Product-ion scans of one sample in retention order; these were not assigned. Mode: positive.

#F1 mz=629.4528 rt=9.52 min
629.4528:553 627.5323:66 627.4423:303 626.5330:134 626.4311:64 341.1982:69 327.2165:186 326.2043:269 325.2023:999 267.1956:64 159.0906:70 145.0740:54 133.0727:64 107.0527:120

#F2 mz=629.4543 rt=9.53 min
629.4553:540 627.5373:69 627.4457:261 626.5349:122 626.4309:66 341.1971:116 327.2162:178 326.2057:219 325.2023:999 267.1953:86 159.0911:66 147.0896:53 133.0727:61 107.0536:151

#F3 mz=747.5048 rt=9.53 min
747.5045:999 744.5925:64 603.5344:48 498.3096:46 497.3052:141 491.2577:59 185.0540:70 184.0507:989

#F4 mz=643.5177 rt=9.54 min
641.4469:509 640.4434:546 520.5045:382 519.4932:392 518.4897:999 502.4945:355 501.4829:392 500.4803:877 355.1783:159 354.2026:154 280.2484:309 264.2534:210 263.2405:133 262.2370:630

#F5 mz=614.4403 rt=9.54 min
614.4398:999 612.5200:512 612.4374:105 611.4354:204 503.3147:100 502.3107:257 390.1792:53 359.2158:37 357.1938:172 355.1789:78 299.1503:36 297.1919:89 203.0893:39 84.9921:42

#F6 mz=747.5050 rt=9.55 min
747.5052:999 744.5927:57 498.3092:53 497.3053:189 491.2567:84 185.0537:61 184.0508:943

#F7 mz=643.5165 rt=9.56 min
641.4415:355 640.4458:211 520.5043:436 519.4950:338 518.4891:950 502.4933:451 501.4821:378 500.4779:999 355.1759:154 339.1838:104 280.2485:321 264.2531:341 263.2413:152 262.2371:688

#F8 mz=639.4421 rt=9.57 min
639.4516:536 637.4402:158 579.4373:225 519.4944:123 518.4921:967 501.4810:127 500.4788:999 356.1857:132 355.1774:208 353.2003:225 339.1813:190 323.1887:142 280.2483:254 262.2368:580

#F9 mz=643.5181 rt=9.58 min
641.4573:281 521.5067:138 520.5060:527 519.4921:400 518.4903:999 502.4948:637 501.4828:362 500.4787:964 356.1870:132 339.1805:155 280.2486:385 264.2520:380 263.2405:149 262.2373:710

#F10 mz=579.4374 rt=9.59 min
579.4372:896 577.4212:200 326.2047:151 325.2017:999 323.1866:62 293.1931:66 285.2106:61 267.1961:90 173.1093:55 159.0902:101 147.0889:62 135.0875:57 133.0736:104 107.0538:158

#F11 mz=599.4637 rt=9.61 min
599.4633:999 597.4456:265 596.4351:101 581.4501:17 343.2150:37 342.1981:22 341.1970:90 340.1824:11 267.1937:13 133.0735:14

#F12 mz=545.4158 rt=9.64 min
545.4150:999 543.3985:461 527.3997:80 499.3755:48 485.3575:54 483.3417:62 458.3282:202 457.3232:568 429.3324:44 405.2947:50 288.2529:34 203.0847:81 183.0913:41 171.0934:46

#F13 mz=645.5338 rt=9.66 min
643.4470:211 521.5093:372 520.5060:999 519.4930:276 518.4895:765 503.4995:403 502.4947:999 501.4829:260 500.4788:735 356.1855:449 281.2524:151 280.2489:475 264.2527:755 262.2366:557

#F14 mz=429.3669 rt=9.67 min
429.3663:127 233.1344:51 219.1183:84 205.1015:116 201.1058:53 191.0854:196 177.0674:182 175.0882:77 173.1083:62 166.0697:137 165.0663:999 163.0874:218 149.0687:125 137.0682:61

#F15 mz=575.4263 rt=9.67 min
575.4257:661 573.3906:999 295.1750:63

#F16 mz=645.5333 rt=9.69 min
643.4565:151 521.5089:341 520.5050:947 519.4954:225 518.4900:590 503.4990:430 502.4936:999 501.4825:236 500.4781:566 356.1860:457 280.2492:554 265.2552:146 264.2531:798 262.2368:467

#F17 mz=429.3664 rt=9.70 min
429.3628:193 427.3013:119 233.1318:101 205.1004:185 191.0837:211 177.0691:128 176.0920:83 175.0855:110 166.0708:120 165.0663:999 164.0888:89 163.0877:220 149.0685:327 137.0640:63

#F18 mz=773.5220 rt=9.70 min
773.5214:999 771.6202:124 771.5565:131 771.4908:74 517.2752:72 497.3069:112 429.0807:80 371.0903:88 359.0202:82 355.0594:168 299.0483:99 223.0468:72 184.0505:822 156.0766:116

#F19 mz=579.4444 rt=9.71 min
579.4388:999 577.4208:387 576.4297:177 531.4342:201 477.3464:110 326.2050:156 325.2010:429 324.1888:94 323.1872:207 293.1961:85 237.1289:223 159.0909:63 133.0728:72 107.0543:86

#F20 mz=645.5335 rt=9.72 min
643.4883:150 643.4467:145 521.5084:423 520.5052:959 519.4932:150 518.4901:508 503.4980:431 502.4953:999 501.4835:198 500.4795:452 280.2488:450 265.2559:172 264.2532:823 262.2368:343

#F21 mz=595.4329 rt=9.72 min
595.4327:999 593.4156:91 592.6736:13 579.4366:20 552.4113:17 551.4042:40 499.3669:14 343.2076:12 343.1763:20 341.1989:39 340.1847:17 339.1818:77 337.1659:41 325.2035:14

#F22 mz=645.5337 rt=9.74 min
643.4850:144 522.5117:81 521.5096:337 520.5056:971 519.4933:153 518.4905:405 503.4987:375 502.4940:999 501.4850:126 500.4800:356 280.2498:350 265.2570:187 264.2536:735 262.2367:251

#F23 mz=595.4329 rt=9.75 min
595.4315:999 593.4158:257 592.6802:28 580.4432:32 579.4381:44 551.4123:57 343.2160:39 341.1934:75 340.1853:30 339.1815:117 337.1669:93 325.2035:37 311.1862:23 161.0709:27

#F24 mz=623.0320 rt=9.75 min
623.0312:999 621.4528:58 558.0156:287 541.0084:92 540.0033:833 477.9848:330 475.9890:174 455.9822:143 415.9670:95 413.9696:99 393.9645:177 353.9465:52 351.9508:67 331.9430:71

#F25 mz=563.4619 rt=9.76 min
563.4625:999 561.4484:119 561.4013:65 560.5217:32 560.4320:27 501.3835:30 431.3061:26 406.2993:20 405.2888:40 377.2953:57 325.2011:26 310.2982:60 282.2616:44 211.1282:20

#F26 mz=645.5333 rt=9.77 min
643.4796:182 643.4528:166 521.5095:348 520.5056:999 519.4933:120 518.4898:280 503.5007:467 502.4943:985 501.4841:133 500.4791:353 280.2501:395 265.2564:195 264.2531:870 262.2372:269

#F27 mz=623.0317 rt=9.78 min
623.0311:999 621.4475:130 558.0146:248 541.0058:93 540.0038:778 477.9844:299 475.9877:159 455.9825:136 415.9679:70 413.9696:100 393.9633:152 351.9504:53 331.9419:91 289.9294:42

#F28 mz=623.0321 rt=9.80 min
623.0318:999 621.4478:148 558.0148:284 541.0070:101 540.0031:849 477.9857:304 475.9894:200 455.9805:142 415.9659:107 413.9692:113 393.9628:170 351.9493:73 331.9446:100 289.9303:57

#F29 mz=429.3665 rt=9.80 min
429.3659:203 247.1515:48 233.1369:67 219.1183:84 205.1019:142 201.1075:51 191.0847:113 177.0671:147 175.0879:56 167.0447:46 166.0704:141 165.0661:999 163.0869:156 149.0699:125

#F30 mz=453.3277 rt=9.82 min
453.3277:111 188.0170:107 187.0139:999

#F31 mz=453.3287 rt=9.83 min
453.3279:184 188.0183:106 187.0141:999

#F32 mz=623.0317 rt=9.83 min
623.0313:999 621.4501:56 558.0134:188 541.0050:98 540.0032:782 477.9848:273 475.9886:135 455.9824:136 415.9654:114 413.9695:106 393.9613:131 367.1798:39 351.9508:45 331.9415:52

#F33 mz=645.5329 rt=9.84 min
643.4865:140 522.5149:79 521.5090:407 520.5045:999 519.4908:113 518.4910:230 503.4984:397 502.4943:912 501.4867:91 500.4777:224 280.2489:365 265.2558:173 264.2526:815 262.2364:159

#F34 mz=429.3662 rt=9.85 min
429.3658:141 219.1181:109 205.1006:165 201.1062:42 191.0845:155 177.0676:198 175.0874:66 166.0712:109 165.0661:999 163.0865:217 149.0705:118 139.0477:42 137.0670:67

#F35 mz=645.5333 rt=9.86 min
643.4866:138 522.5164:93 521.5104:389 520.5055:999 518.4911:181 503.4985:411 502.4949:906 501.4828:86 500.4798:251 281.2529:90 280.2483:399 265.2557:179 264.2527:771 262.2364:151

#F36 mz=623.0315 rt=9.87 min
623.0305:999 621.4517:54 558.0132:274 541.0033:93 540.0035:848 478.9866:44 477.9843:332 475.9881:167 455.9815:149 415.9655:115 413.9698:126 393.9613:166 351.9491:63 331.9427:73

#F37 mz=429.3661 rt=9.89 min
429.3667:107 427.2921:53 219.1198:93 205.1022:94 191.0850:141 177.0676:134 175.0887:61 166.0691:59 165.0665:999 163.0865:142 149.0692:115 137.0681:47

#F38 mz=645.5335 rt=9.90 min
643.4570:183 581.4550:110 521.5099:390 520.5051:926 518.4905:186 503.4986:340 502.4942:999 500.4787:213 339.1816:121 325.2026:201 280.2489:370 265.2558:152 264.2524:832 262.2374:167

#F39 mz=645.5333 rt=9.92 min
643.4569:381 521.5084:397 520.5065:999 519.4924:118 518.4906:225 503.4983:469 502.4946:981 500.4796:203 340.1846:145 339.1817:573 280.2495:404 265.2561:178 264.2532:821 262.2370:168

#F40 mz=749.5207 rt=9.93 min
749.5204:999 747.5619:13 746.5599:21 499.3160:9 498.3084:47 497.3057:168 494.2766:19 493.2733:69 475.3239:8 361.2625:7 314.2679:7 313.2607:26 185.0533:9 184.0508:36

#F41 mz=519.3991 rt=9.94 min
519.3983:999 517.4018:7 517.3693:7 516.4013:7 502.4926:6 478.3620:8 477.3492:17 238.1310:12 237.1285:103

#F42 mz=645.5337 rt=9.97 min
643.4788:348 642.4787:570 535.3243:164 521.5090:413 520.5054:999 518.4908:154 504.4999:82 503.4978:379 502.4943:959 500.4783:223 280.2485:359 265.2547:135 264.2531:765 262.2381:177

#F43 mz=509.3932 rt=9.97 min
509.3906:999 507.2296:88 343.2111:62 283.2483:263 256.2838:64 256.2473:265 235.1874:66 165.0677:60 153.1013:85 123.0520:93 109.0722:60 105.0379:63 84.9941:85 84.0149:70

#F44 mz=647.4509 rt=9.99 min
647.4502:999 645.5034:75 644.4708:51 537.3333:25 536.3234:46 535.3229:164 521.5103:103 520.5054:245 503.4973:82 502.4951:275 423.1950:23 280.2488:75 265.2566:49 264.2532:225

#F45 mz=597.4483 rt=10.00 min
597.4479:999 595.4333:504 594.5441:48 594.4514:43 580.4406:36 579.4370:105 345.2299:35 343.2169:61 342.2018:61 341.1978:255 339.1817:50 323.1895:32 310.2152:58 308.1979:37

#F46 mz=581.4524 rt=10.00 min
581.4525:999 579.4381:199 578.4233:34 327.2165:46 326.2030:32 325.2017:160 324.1906:21 323.1850:122 267.1965:29 225.1465:15 211.1257:18 185.1076:19 159.0916:28 133.0726:24

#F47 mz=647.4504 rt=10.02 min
647.4509:999 645.4664:69 644.4619:112 537.3347:36 536.3254:58 535.3213:176 521.5092:83 520.5049:249 503.4976:92 502.4955:265 280.2492:79 265.2544:54 264.2528:214 213.0560:35

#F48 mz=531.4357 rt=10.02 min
531.4357:999 529.4216:131 528.4113:30 445.3606:7 427.3119:14 408.3100:8 407.3088:39 405.3303:9 303.1805:6 171.0942:6

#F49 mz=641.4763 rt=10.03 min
641.4734:920 639.5380:174 639.4564:775 638.5360:187 581.4489:239 520.5038:748 518.4906:283 502.4941:999 500.4776:295 385.2260:183 383.2086:515 323.1854:174 280.2494:306 264.2524:716

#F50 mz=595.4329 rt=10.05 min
595.4323:999 593.4179:14 592.6788:6 592.4066:9 343.2176:6 341.2051:7 339.1814:10 338.1677:7 337.1659:27

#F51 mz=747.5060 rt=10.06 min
747.5049:999 745.5464:193 744.5435:277 687.4843:111 582.4567:74 581.4526:203 361.2639:113 325.2025:225 269.0864:107 252.0785:56 251.0746:319 205.0660:54 185.0539:54 184.0506:789

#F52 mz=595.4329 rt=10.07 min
595.4327:999 593.4178:23 592.6750:7 341.1983:10 339.1830:8 338.1699:22 337.1663:90

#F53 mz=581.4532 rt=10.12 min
581.4529:615 579.4423:372 578.4462:684 326.2055:246 325.2021:999 295.1750:53 267.1958:62 211.1273:41 173.1089:46 159.0914:63 147.0900:50 145.0740:41 133.0724:51 107.0535:200

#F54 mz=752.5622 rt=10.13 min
749.5161:125 630.5427:73 611.5399:102 498.3197:73 393.2884:74 392.2838:296 362.2678:327 361.2638:999 307.2873:135 294.3023:83 269.2119:56 203.1587:101 133.0735:61 121.0707:45

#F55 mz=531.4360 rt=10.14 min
531.4354:636 529.4197:999

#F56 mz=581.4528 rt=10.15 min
581.4516:498 579.4376:999 578.4457:138 326.2054:128 325.2023:624 267.1960:42 159.0915:47 107.0541:83

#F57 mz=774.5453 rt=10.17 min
774.5457:976 772.6319:107 772.5690:166 733.5105:122 732.5068:607 731.5008:999 634.5256:137 633.5245:428 463.2174:300 307.2867:207 276.2537:124 184.0527:108 163.9836:630 120.9367:248

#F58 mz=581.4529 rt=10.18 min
581.4515:479 579.4368:999 578.4495:57 327.2173:48 326.2053:75 325.2010:373 323.1869:50 267.1945:41 107.0540:44

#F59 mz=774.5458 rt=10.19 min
774.5438:999 772.5649:134 771.5614:97 733.5066:112 732.5048:570 731.5010:931 634.5240:162 633.5224:375 463.2173:214 307.2883:209 184.0512:95 163.9839:809 145.9704:97 120.9354:301

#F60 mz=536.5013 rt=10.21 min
280.2490:183 263.2404:228 262.2370:999 250.2362:88

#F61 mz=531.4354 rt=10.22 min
531.4342:999 529.4207:953 280.2480:104 262.2371:561 250.2349:49

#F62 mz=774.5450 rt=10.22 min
774.5451:953 772.5756:135 771.5577:87 733.5096:94 732.5028:516 731.5010:999 634.5278:146 633.5229:377 611.5398:117 463.2149:230 307.2865:163 184.0519:128 163.9832:725 120.9363:318

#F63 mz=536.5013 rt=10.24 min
534.4559:185 533.4504:187 299.2940:46 282.2635:74 280.2487:200 264.2536:55 263.2401:267 262.2365:999 250.2373:128

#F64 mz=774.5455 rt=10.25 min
774.5453:919 772.5745:133 771.5719:103 732.5038:479 731.5016:999 634.5237:180 633.5223:455 611.5401:116 463.2181:201 307.2873:193 184.0517:88 163.9837:714 145.9726:95 120.9362:265

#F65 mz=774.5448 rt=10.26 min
774.5437:948 772.5744:162 771.5748:116 733.5125:122 732.5041:483 731.5023:999 634.5270:173 633.5227:333 611.5406:111 463.2161:236 307.2861:169 163.9832:717 145.9705:89 120.9360:203

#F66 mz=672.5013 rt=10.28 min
672.5003:999 670.5518:49 670.5027:75 669.5407:45 669.4661:42 609.5038:106 608.4995:266 418.2570:45 417.2567:192 416.2527:670 354.2680:42 353.2546:83 352.2509:400 284.1846:41

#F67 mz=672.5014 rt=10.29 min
672.4982:999 670.5059:524 669.5754:49 669.5118:104 629.3789:52 609.5014:105 608.5012:266 558.3751:115 418.2519:49 417.2548:173 416.2542:693 353.2517:105 352.2498:454 218.1350:52

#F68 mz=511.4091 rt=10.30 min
511.4083:999 509.5840:448 509.3891:98 508.5764:847 356.3781:76 299.2904:44 284.2518:46 283.2505:269 282.2619:93 257.2499:61 256.2458:191 254.2312:145 253.1969:53 107.0527:43

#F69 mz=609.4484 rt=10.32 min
609.4492:999 607.4296:14 355.2111:12 354.2031:48 353.1986:195 351.1812:14 341.1987:12

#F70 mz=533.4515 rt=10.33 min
533.4515:999 531.4807:413 531.4354:574 530.4221:328 489.7972:24 407.3016:59 405.3170:27 282.2653:65 264.2560:40 262.2378:81 235.1871:24 121.0712:32

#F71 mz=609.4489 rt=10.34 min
609.4487:999 607.4395:13 354.2023:54 353.1983:207

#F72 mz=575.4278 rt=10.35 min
575.4274:999 573.4443:37 573.3945:13 465.3069:13 464.3030:62 463.2980:229 351.1666:43 191.0076:24

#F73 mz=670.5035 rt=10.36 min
670.5031:999 668.5469:27 667.5060:34 560.5010:22 559.3772:82 558.3749:197 542.4901:16 447.2527:19 446.2453:75 428.2368:12 417.3027:16 383.3585:10 334.1182:13 147.9870:13

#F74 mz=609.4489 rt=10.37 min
609.4483:999 607.4337:132 549.4262:18 355.2105:19 354.2029:53 353.1987:260 351.1821:20 341.1996:11 225.1457:11 159.0899:11 145.0755:11 133.0729:11 105.0369:12

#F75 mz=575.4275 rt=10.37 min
575.4268:999 573.4505:45 573.3902:13 572.4676:10 515.4457:10 513.4199:9 465.3037:10 464.3012:67 463.2982:217 351.1684:27 323.1845:18 321.1739:11

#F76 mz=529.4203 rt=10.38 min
529.4207:999 527.4045:50 527.3030:13 501.4315:15 373.3046:10 283.2516:13 273.1715:12 212.1439:25 206.1001:13 179.0490:11

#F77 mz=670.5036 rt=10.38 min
670.5032:999 668.5216:99 667.5109:162 560.4961:20 560.3821:19 559.3787:96 558.3737:209 542.4878:35 446.2465:97 417.3008:47 381.3439:19 355.1790:21 147.9862:33 99.0109:22

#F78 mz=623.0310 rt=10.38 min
623.0308:999 620.5284:180 619.5251:131 558.0174:269 541.0051:118 540.0046:828 477.9843:281 475.9881:185 455.9812:168 413.9705:115 393.9624:196 371.2065:116 341.1954:129 323.1854:622

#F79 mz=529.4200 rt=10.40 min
529.4194:999 527.4041:39 511.4046:9 301.2002:12 283.2498:19 276.2580:29 275.1849:8 274.2024:8 271.1487:15 179.1200:11 133.0725:7 90.9447:8

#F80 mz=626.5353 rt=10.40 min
626.5369:728 624.5187:96 624.4730:113 624.0351:77 623.4656:179 623.0318:215 563.4424:44 371.2115:188 341.1977:203 324.1898:226 323.1865:999 311.2086:78 99.0102:58 84.9927:86

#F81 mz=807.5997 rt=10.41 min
807.6016:999 805.5947:65 804.6342:65 803.6253:26 803.5504:9 685.4721:8 527.3472:13 496.3248:10 428.3769:10 355.1832:9 249.0955:10 184.0509:11 163.9832:10 104.0742:8

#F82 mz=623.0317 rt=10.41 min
623.0331:446 620.5309:177 619.5306:154 563.4420:102 558.0171:111 540.0043:451 477.9838:131 475.9903:103 455.9848:86 393.9627:84 363.2794:117 341.1986:308 324.1900:131 323.1866:999

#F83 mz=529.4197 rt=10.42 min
529.4197:999 527.4017:16 513.4235:6 511.4044:6 430.3360:6 429.3276:14 403.3130:13 283.2411:6 276.2526:17 259.2266:9 256.2475:11 235.1855:5 163.1251:6 123.0850:7

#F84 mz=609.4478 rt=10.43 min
609.4465:999 607.4334:125 355.2123:78 354.2004:73 353.1981:352 351.1836:101 341.1990:84 325.2029:114 267.1964:68 159.0907:52 157.0746:47 147.0897:68 145.0742:46 133.0724:55

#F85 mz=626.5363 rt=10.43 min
626.5350:999 624.4697:294 624.0337:56 623.4653:491 623.0319:141 565.4567:36 564.4448:44 563.4382:88 367.2183:79 341.1976:169 324.1919:102 323.1858:425 311.2096:134 84.9924:124

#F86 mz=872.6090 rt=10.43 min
872.6088:999 870.6426:30 870.5596:15 869.6561:50 869.6039:20 807.6204:36 806.6138:96 685.6122:35 594.2798:15 359.2869:18 343.1813:23 178.0849:20 132.0739:103 104.0747:259

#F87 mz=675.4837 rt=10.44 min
675.4823:925 673.5455:999 672.5113:77 563.3552:131 451.2259:54 418.2990:128 417.3010:428 400.2819:49 381.3416:138 297.2435:76 175.1247:60 161.1083:53 149.1051:50 147.0911:57

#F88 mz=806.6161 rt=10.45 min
806.6164:999 804.6313:18 803.6267:40 802.6097:8 184.0512:6 104.0732:6

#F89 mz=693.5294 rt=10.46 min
693.5289:999 691.5659:5 691.5083:7 690.5361:8 440.2756:8 436.2789:13 412.2656:11 411.2650:32

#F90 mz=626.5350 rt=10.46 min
626.5341:999 624.5216:120 624.4694:175 624.0287:66 623.4646:296 623.0325:169 367.2118:61 341.1976:40 339.2434:30 323.1850:59 311.2082:127 297.1912:67 99.0114:39 84.9928:150

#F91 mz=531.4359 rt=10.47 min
531.4353:999 529.4188:309 490.4584:180 443.3419:55 430.3305:257 429.3260:748 404.3412:50 363.1633:43 275.1808:49 235.1861:80 217.1728:51 148.0849:63 95.0514:99 91.0191:41

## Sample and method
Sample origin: Sarcophyton glaucum
MS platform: maXis
Strain: S. glaucum clade D
Extract: dichloromethane-methanol (1:1)
Material: soft coral crude extract
Latitude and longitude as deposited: 7.70 N, 134.56 E
Method: C18 reverse phase, ESI positive, maXis
Data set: Sarcophyton coral samples from Palau
Keywords: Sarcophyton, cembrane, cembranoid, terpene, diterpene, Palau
